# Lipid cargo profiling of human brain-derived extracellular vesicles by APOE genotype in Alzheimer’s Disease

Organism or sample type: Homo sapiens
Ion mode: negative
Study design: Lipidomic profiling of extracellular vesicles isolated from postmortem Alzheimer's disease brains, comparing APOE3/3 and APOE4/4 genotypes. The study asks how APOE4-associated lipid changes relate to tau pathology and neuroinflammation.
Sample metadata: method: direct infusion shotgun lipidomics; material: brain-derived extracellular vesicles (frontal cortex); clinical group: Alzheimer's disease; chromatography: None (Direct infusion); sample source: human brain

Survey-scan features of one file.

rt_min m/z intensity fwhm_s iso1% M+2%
3.11 800.934 5.0e4 8 - -
3.11 834.951 5.0e4 4 - -
3.11 990.926 4.9e4 16 - -
3.11 914.585 4.9e4 8 - -
3.11 856.499 4.9e4 9 - -
3.11 943.429 4.9e4 6 - -
3.11 727.492 4.9e4 4 - -
3.11 631.545 4.6e4 12 - -
3.11 652.480 4.5e4 13 - -
3.11 696.608 4.3e4 3 - -
3.11 780.952 4.3e4 4 - -
3.11 781.521 4.2e4 6 - -
3.11 856.931 4.2e4 11 - -
3.11 950.926 4.0e4 3 - -
3.12 728.906 3.8e4 12 - -
3.12 909.874 3.5e4 9 - -
3.12 862.636 2.9e4 15 - -
3.13 888.569 8.6e4 6 - -
3.13 560.455 6.8e4 17 - -
3.13 590.952 4.6e4 20 - -
3.13 850.560 3.3e4 9 - -
3.13 703.507 3.3e4 10 - -
3.14 817.936 4.8e4 10 - -
3.14 856.537 4.7e4 17 - -
3.14 859.430 4.4e4 6 - -
3.14 779.521 4.3e4 10 - -
3.14 975.837 4.2e4 13 - -
3.14 772.537 4.1e4 6 - -
3.14 820.951 4.1e4 15 - -
3.14 668.964 3.7e4 18 - -
3.14 788.945 3.6e4 15 - -
3.14 774.965 3.3e4 4 - -
3.14 760.551 3.0e4 4 - -
3.15 684.946 4.2e4 11 - -
3.15 855.506 4.2e4 11 - -
3.15 902.935 4.1e4 49 - -
3.15 627.532 3.6e4 5 - -
3.16 726.441 4.6e4 15 - -
3.17 891.927 3.8e4 18 - -
3.17 568.970 2.5e4 3 - -
3.18 886.943 2.9e4 4 - -
3.18 686.858 2.4e4 4 - -
3.20 574.958 2.9e4 7 - -
3.20 560.591 2.6e4 4 - -
3.20 736.952 2.3e4 4 - -
3.23 704.946 3.6e4 15 - -
3.23 575.958 2.4e4 5 - -
3.23 754.499 2.1e4 4 - -
3.26 619.918 3.4e4 3 - -
3.26 876.878 3.1e4 6 - -
3.27 880.498 3.6e4 9 - -
3.27 700.485 3.5e4 6 - -
3.27 714.499 3.3e4 6 - -
3.27 841.931 3.2e4 6 - -
3.27 927.938 2.8e4 6 - -
3.27 757.503 2.6e4 3 - -
3.27 781.521 2.4e4 6 - -
3.28 919.839 2.7e4 6 - -
3.29 826.881 2.8e4 5 - -
3.35 859.935 9.6e4 3 - -
3.35 949.567 8.1e4 2 - -
3.35 845.631 7.9e4 14 - -
3.35 859.532 7.8e4 7 - -
3.35 795.520 7.7e4 9 - -
3.35 619.417 6.9e4 17 - -
3.35 821.536 6.8e4 7 - -
3.35 820.515 6.6e4 13 - -
3.35 880.499 6.5e4 6 - -
3.35 848.638 6.3e4 14 - -
3.35 760.443 6.2e4 10 - -
3.35 710.974 6.2e4 13 - -
3.35 814.525 6.0e4 13 - -
3.35 556.318 5.9e4 36 - -
3.35 800.506 5.7e4 6 - -
3.35 767.939 5.7e4 14 - -
3.35 806.548 5.6e4 3 - -
3.35 889.673 5.6e4 4 - -
3.35 807.502 5.4e4 7 - -
3.35 723.498 5.4e4 25 - -
3.35 959.425 5.3e4 7 - -
3.35 971.946 5.3e4 18 - -
3.35 724.530 5.2e4 19 - -
3.35 772.551 5.2e4 5 - -
3.35 757.503 5.2e4 8 - -
3.35 856.537 4.9e4 19 - -
3.35 710.448 4.9e4 8 - -
3.35 668.577 4.7e4 10 - -
3.35 674.485 4.5e4 6 - -
3.35 649.402 4.5e4 8 - -
3.35 703.508 4.4e4 5 - -
3.35 871.536 4.3e4 7 - -
3.35 696.607 4.3e4 13 - -
3.35 943.804 4.3e4 3 - -
3.35 823.627 4.3e4 8 - -
3.35 754.538 4.3e4 4 - -
3.35 891.927 4.2e4 6 - -
3.35 956.924 4.2e4 4 - -
3.35 918.669 4.1e4 7 - -
3.35 830.554 4.1e4 4 - -
3.35 594.379 4.1e4 8 - -
3.35 776.524 4.0e4 3 - -
3.35 709.506 4.0e4 7 - -
3.35 802.960 4.0e4 41 - -
3.35 918.545 4.0e4 7 - -
3.35 670.592 4.0e4 9 - -
3.35 846.504 3.9e4 7 - -
3.35 887.612 3.8e4 7 - -
3.35 650.404 3.8e4 4 - -
3.35 830.520 3.8e4 4 - -
3.35 865.578 3.8e4 10 - -
3.36 659.539 5.9e4 8 - -
3.36 959.870 5.2e4 9 - -
3.36 577.456 3.9e4 14 - -
3.36 754.555 3.7e4 6 - -
3.36 886.943 2.7e4 7 - -
3.37 765.553 5.8e4 13 - -
3.37 854.502 5.8e4 14 - -
3.37 926.875 4.6e4 10 - -
3.37 746.513 4.4e4 19 - -
3.37 886.924 4.1e4 5 - -
3.37 660.555 4.0e4 39 - -
3.37 984.828 3.4e4 26 - -
3.37 627.532 3.1e4 8 - -
3.37 793.885 2.5e4 4 - -
3.38 976.871 4.3e4 3 - -
3.38 835.628 4.0e4 14 - -
3.38 781.573 3.1e4 6 - -
3.38 888.938 3.0e4 3 - -
3.38 736.952 3.0e4 8 - -
3.39 920.947 4.2e4 7 - -
3.39 844.948 3.4e4 17 - -
3.39 774.965 2.7e4 3 - -
3.41 881.521 4.9e4 16 - -
3.41 674.486 2.8e4 5 - -
3.42 744.556 9.7e4 5 - -
3.42 743.443 9.1e4 11 - -
3.42 643.449 8.7e4 10 - -
3.42 710.472 8.4e4 3 - -
3.42 926.429 7.9e4 3 - -
3.42 698.472 7.8e4 5 110 -
3.42 808.528 7.5e4 13 - -
3.42 619.918 6.4e4 7 - -
3.42 850.524 5.8e4 15 - -
3.42 714.498 5.7e4 10 - -
3.42 700.941 5.5e4 9 - -
3.42 934.666 5.5e4 12 - -
3.42 726.441 5.5e4 17 - -
3.42 898.510 5.4e4 22 - -
3.42 850.560 5.3e4 9 - -
3.42 866.521 5.3e4 5 - -
3.42 772.520 5.2e4 3 - -
3.42 834.951 5.2e4 22 - -
3.42 700.484 5.1e4 8 - -
3.42 641.949 5.0e4 3 - -
3.42 762.507 4.9e4 19 - -
3.42 911.567 4.9e4 9 - -
3.42 781.538 4.9e4 18 - -
3.42 631.509 4.9e4 37 - -
3.42 856.499 4.7e4 17 - -
3.42 976.425 4.7e4 12 - -
3.42 590.952 4.6e4 14 - -
3.42 655.564 4.6e4 11 - -
3.42 899.531 4.6e4 14 - -
3.42 916.522 4.5e4 6 - -
3.42 592.363 4.5e4 13 - -
3.42 830.521 4.4e4 6 - -
3.42 894.626 4.3e4 5 - -
3.42 582.284 4.3e4 5 - -
3.42 824.940 4.3e4 8 - -
3.42 729.564 4.3e4 7 - -
3.42 736.488 4.1e4 14 - -
3.42 709.441 4.0e4 8 - -
3.42 684.946 4.0e4 5 - -
3.42 641.351 4.0e4 5 - -
3.42 668.964 3.9e4 16 - -
3.43 890.933 2.9e4 14 - -
3.44 676.444 2.8e4 4 - -
3.44 752.851 2.6e4 7 - -
3.45 620.946 3.5e4 5 - -
3.45 627.533 2.8e4 4 - -
3.45 990.926 2.7e4 3 - -
3.46 594.342 2.8e4 4 - -
3.46 862.610 2.2e4 5 - -
3.49 893.433 3.9e4 21 - -
3.49 902.841 3.6e4 8 - -
3.51 562.588 2.8e4 8 - -
3.52 790.538 6.1e4 9 - -
3.52 772.521 4.2e4 6 - -
3.52 992.867 4.0e4 6 - -
3.52 859.877 3.2e4 9 - -
3.52 830.552 3.1e4 4 - -
3.52 892.873 3.0e4 4 - -
3.52 757.503 2.8e4 4 - -
3.52 760.550 2.5e4 6 - -
3.52 648.392 2.4e4 5 - -
3.52 914.586 3.4e4 6 - -
3.52 810.494 2.6e4 6 - -
3.54 886.943 3.4e4 11 - -
3.54 919.840 3.2e4 10 - -
3.54 704.945 2.9e4 7 - -
3.56 926.875 5.5e4 12 - -
3.56 826.882 4.8e4 5 - -
3.56 870.624 4.7e4 15 - -
3.56 926.429 3.6e4 6 - -
3.56 872.676 3.4e4 6 - -
3.56 736.526 3.1e4 8 - -
3.56 918.667 3.0e4 5 - -
3.56 754.554 2.9e4 3 - -
3.57 760.443 3.1e4 9 - -
3.57 676.444 2.8e4 10 - -
3.58 604.951 3.3e4 5 - -
3.58 601.461 2.7e4 4 - -
3.58 594.964 2.4e4 5 - -
3.59 823.628 3.8e4 7 - -
3.59 844.537 3.6e4 9 - -
3.59 594.342 3.1e4 9 - -
3.59 752.850 2.9e4 10 - -
3.59 800.934 2.8e4 5 - -
3.59 990.926 2.8e4 6 - -
3.59 869.556 2.6e4 10 - -
3.59 736.952 2.5e4 7 - -
3.59 686.859 2.3e4 3 - -
3.60 709.506 3.8e4 5 - -
3.60 779.521 3.5e4 22 - -
3.60 727.475 2.9e4 3 - -
3.61 684.946 3.4e4 7 - -
3.65 658.951 3.6e4 6 - -
3.65 700.485 3.6e4 6 - -
3.65 736.488 2.9e4 7 - -
3.65 741.473 2.3e4 5 - -
3.65 652.480 2.6e4 3 - -
3.70 691.947 2.1e4 3 - -
3.70 850.559 2.0e4 2 - -
3.71 569.443 2.2e4 3 - -
3.72 986.919 3.2e4 5 - -
3.72 688.950 3.2e4 4 - -
3.72 971.946 3.1e4 6 - -
3.72 601.461 2.2e4 3 - -
3.72 674.485 3.1e4 11 - -
3.72 588.956 2.8e4 5 - -
3.72 856.932 2.5e4 8 - -
3.73 727.492 2.6e4 8 - -
3.73 919.839 2.4e4 7 - -
3.74 790.538 6.1e4 4 - -
3.74 631.545 5.0e4 4 - -
3.74 943.804 4.9e4 4 - -
3.74 835.628 3.8e4 9 - -
3.74 855.506 3.3e4 8 - -
3.74 827.494 2.9e4 8 - -
3.74 726.481 2.7e4 6 - -
3.74 891.925 2.6e4 12 - -
3.74 913.925 2.5e4 4 - -
3.75 562.588 3.7e4 16 - -
3.76 560.591 3.5e4 9 - -
3.78 859.935 3.7e4 12 - -
3.78 668.964 3.0e4 6 - -
3.78 601.461 2.8e4 10 - -
3.78 606.378 2.7e4 6 - -
3.78 670.960 2.6e4 5 - -
3.78 970.845 2.6e4 4 - -
3.79 804.517 9.6e4 3 - -
3.79 866.593 9.5e4 4 - -
3.79 558.284 9.5e4 3 - -
3.79 808.512 9.2e4 3 - -
3.79 901.547 9.2e4 3 49 -
3.79 949.531 9.0e4 2 - -
3.79 859.531 8.4e4 3 44 -
3.79 784.510 7.8e4 6 - -
3.79 836.580 7.6e4 3 - -
3.79 769.505 7.5e4 3 - -
3.79 880.499 6.8e4 4 - -
3.79 910.555 6.8e4 3 - -
3.79 795.520 6.7e4 6 - -
3.79 698.472 6.7e4 8 - -
3.79 826.518 6.6e4 4 - -
3.79 710.472 6.5e4 6 79 -
3.79 870.624 6.4e4 7 - -
3.79 899.531 6.3e4 8 - -
3.79 619.918 6.2e4 4 - -
3.79 949.567 6.1e4 3 - -
3.79 723.498 6.1e4 3 - -
3.79 752.559 5.5e4 8 - -
3.79 788.976 5.4e4 5 - -
3.79 848.637 5.3e4 7 - -
3.79 850.524 5.3e4 3 - -
3.79 865.580 5.2e4 4 - -
3.79 648.393 5.1e4 4 - -
3.79 892.534 5.0e4 5 - -
3.79 631.508 5.0e4 4 - -
3.79 856.536 4.9e4 9 - -
3.79 781.538 4.8e4 8 - -
3.79 682.574 4.8e4 12 - -
3.79 856.498 4.7e4 4 - -
3.79 753.505 4.7e4 5 - -
3.79 743.443 4.6e4 14 - -
3.79 941.923 4.5e4 14 - -
3.79 835.647 4.5e4 4 - -
3.79 758.935 4.4e4 5 - -
3.79 757.503 4.4e4 4 - -
3.79 939.837 4.4e4 18 - -
3.79 582.438 4.3e4 7 - -
3.79 727.474 4.2e4 8 - -
3.79 823.565 4.1e4 9 - -
3.79 844.949 4.1e4 9 - -
3.79 726.441 4.0e4 7 - -
3.79 862.636 3.9e4 6 - -
3.79 820.516 3.8e4 8 - -
3.79 661.548 3.8e4 12 - -
3.79 806.549 3.8e4 16 - -
3.79 887.612 3.8e4 11 - -
3.79 841.535 3.8e4 4 - -
3.79 889.673 3.7e4 7 - -
3.79 740.012 3.6e4 7 - -
3.79 636.352 9.0e4 4 - -
3.79 881.520 5.3e4 4 - -
3.79 667.945 5.3e4 4 - -
3.79 826.436 5.2e4 9 - -
3.79 793.439 5.1e4 9 - -
3.79 659.521 4.8e4 9 - -
3.79 817.505 4.7e4 9 - -
3.79 756.519 4.2e4 3 - -
3.79 696.608 4.1e4 6 - -
3.79 876.878 3.8e4 16 - -
3.79 927.939 3.2e4 5 - -
3.80 754.554 3.8e4 4 - -
3.81 779.581 5.1e4 4 - -
3.81 859.664 3.4e4 4 - -
3.81 745.523 3.2e4 5 - -
3.81 827.493 3.1e4 4 - -
3.81 818.955 2.7e4 3 - -
3.86 820.951 4.2e4 14 - -
3.86 631.545 3.6e4 7 - -
3.86 956.926 3.1e4 7 - -
3.86 834.951 2.8e4 7 - -
3.86 788.945 2.3e4 4 - -
3.87 620.946 3.2e4 6 - -
3.87 688.950 3.2e4 8 - -
3.87 604.951 2.8e4 7 - -
3.88 859.533 5.8e4 8 - -
3.88 876.432 4.6e4 5 - -
3.88 959.870 4.2e4 13 - -
3.88 976.872 4.1e4 3 - -
3.88 772.536 3.9e4 6 - -
3.90 909.873 4.9e4 6 - -
3.91 726.481 3.9e4 8 - -
3.91 708.938 3.5e4 4 - -
3.92 874.655 6.4e4 6 - -
3.92 860.539 5.7e4 5 - -
3.92 758.935 5.4e4 9 - -
3.92 608.953 5.0e4 4 - -
3.92 756.518 4.8e4 5 - -
3.92 709.506 4.5e4 15 - -
3.92 736.526 4.0e4 8 - -
3.92 753.506 3.7e4 4 - -
3.92 717.942 3.5e4 9 - -
3.92 926.428 3.4e4 4 - -
3.92 827.494 3.3e4 5 - -
3.92 918.666 3.3e4 6 - -
3.93 655.564 4.9e4 18 - -
3.93 652.480 3.1e4 6 - -
3.93 736.952 2.2e4 4 - -
3.95 859.536 7.4e4 4 - -
